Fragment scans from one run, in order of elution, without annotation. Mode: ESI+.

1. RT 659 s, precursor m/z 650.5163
(650.517,100);(586.516,40);(394.270,29);(587.519,15);(330.266,11);(395.271,8);(332.285,4);(588.526,3);(331.269,3);(647.524,2);(396.265,2);(635.491,2);(348.280,2);(648.510,1);(137.054,1);(333.285,1);(397.226,1);(84.997,1);(583.464,1);(647.431,1);(164.080,1);(379.243,1);(636.496,1);(169.048,1);(581.452,1);(220.149,1);(405.301,1);(563.444,1).

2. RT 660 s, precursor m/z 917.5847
(917.586,100);(639.282,78);(885.555,41);(579.259,38);(640.287,32);(607.256,30);(886.559,24);(580.264,21);(552.273,12);(565.244,12);(887.563,9);(606.248,8);(799.556,8);(641.289,8);(608.257,7);(503.245,7);(521.250,7);(800.563,5);(553.275,5);(581.267,5);(638.275,5);(858.574,4);(522.256,4);(566.249,3);(504.244,3);(859.568,3);(609.264,3);(465.226,3).

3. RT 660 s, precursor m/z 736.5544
(736.555,100);(672.555,24);(480.308,23);(416.307,15);(673.560,11);(481.313,6);(417.313,4);(614.548,3);(674.563,3);(418.322,2);(630.546,2);(482.308,2);(449.261,2);(358.298,1);(615.549,1);(74.060,1);(631.544,1);(374.296,1);(450.266,1);(194.059,1);(733.542,1);(721.540,1).

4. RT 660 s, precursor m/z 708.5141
(607.391,100);(551.327,98);(495.263,84);(663.456,83);(608.394,49);(552.332,42);(664.458,40);(496.267,28);(439.198,13);(665.462,10);(609.400,10);(553.333,8);(497.268,5);(440.202,4);(383.133,2);(554.336,2);(706.550,1);(451.315,1);(666.468,1);(705.553,1);(705.510,1).

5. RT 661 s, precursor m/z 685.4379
(685.437,100);(324.280,1).

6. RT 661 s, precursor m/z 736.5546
(736.555,100);(672.555,26);(480.308,23);(416.308,16);(673.559,12);(481.312,7);(417.312,4);(614.548,3);(674.563,3);(630.545,2);(482.309,2);(418.322,2);(358.299,2);(615.553,1);(631.548,1);(74.060,1);(194.059,1);(374.295,1);(721.536,1);(483.309,1).

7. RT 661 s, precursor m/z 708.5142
(551.327,100);(607.391,92);(495.263,83);(663.455,81);(608.395,41);(552.330,40);(664.458,35);(496.267,27);(439.199,16);(665.461,9);(609.398,8);(553.333,6);(440.202,5);(497.270,5);(708.518,4);(383.129,1);(610.406,1);(666.464,1);(705.514,1).

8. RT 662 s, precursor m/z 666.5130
(495.263,100);(551.327,70);(666.512,66);(496.267,41);(552.330,34);(439.199,34);(602.515,33);(607.393,32);(410.266,23);(608.394,21);(664.534,15);(663.455,13);(346.264,11);(440.202,10);(603.516,10);(383.135,9);(664.458,9);(553.333,6);(497.270,6);(411.267,6);(124.008,5);(600.531,5);(408.286,4);(609.397,3);(347.265,3);(422.301,3);(281.214,3);(554.339,3).

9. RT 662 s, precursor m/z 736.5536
(736.554,100);(480.308,27);(672.555,27);(416.307,19);(673.558,13);(481.311,8);(417.312,5);(614.548,3);(630.543,3);(674.562,3);(418.320,3);(482.309,2);(358.298,2);(615.550,1);(374.292,1);(631.549,1);(74.060,1);(721.530,1);(194.059,1);(559.510,1);(419.324,1).

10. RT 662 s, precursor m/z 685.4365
(685.437,100);(324.281,1).

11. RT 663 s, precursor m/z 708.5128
(551.327,100);(607.391,99);(495.263,82);(663.454,74);(608.394,41);(552.331,40);(664.458,38);(496.267,28);(439.197,18);(665.463,9);(609.400,7);(553.333,7);(440.204,6);(497.271,5);(383.132,2);(610.401,1).

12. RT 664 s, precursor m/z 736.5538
(736.553,100);(480.307,29);(672.554,28);(416.307,20);(673.557,13);(481.311,8);(417.310,6);(614.549,4);(674.563,3);(630.543,3);(418.321,3);(482.310,2);(615.551,2);(358.300,2);(631.546,1);(374.296,1);(194.058,1);(721.531,1);(454.293,1);(419.323,1);(434.323,1);(559.505,1);(124.009,1).

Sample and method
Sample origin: Sarcophyton glaucum
Mass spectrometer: maXis
Study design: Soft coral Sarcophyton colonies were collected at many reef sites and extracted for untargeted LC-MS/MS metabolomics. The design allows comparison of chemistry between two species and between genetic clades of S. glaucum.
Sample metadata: genotype: clade F; method: C18 reverse phase, ESI positive, maXis; latitude and longitude as deposited: 7.27 N, 134.53 E; material: soft coral tissue, dried; extract: dichloromethane-methanol (1:1)
Dataset: Sarcophyton coral samples from Palau
Repository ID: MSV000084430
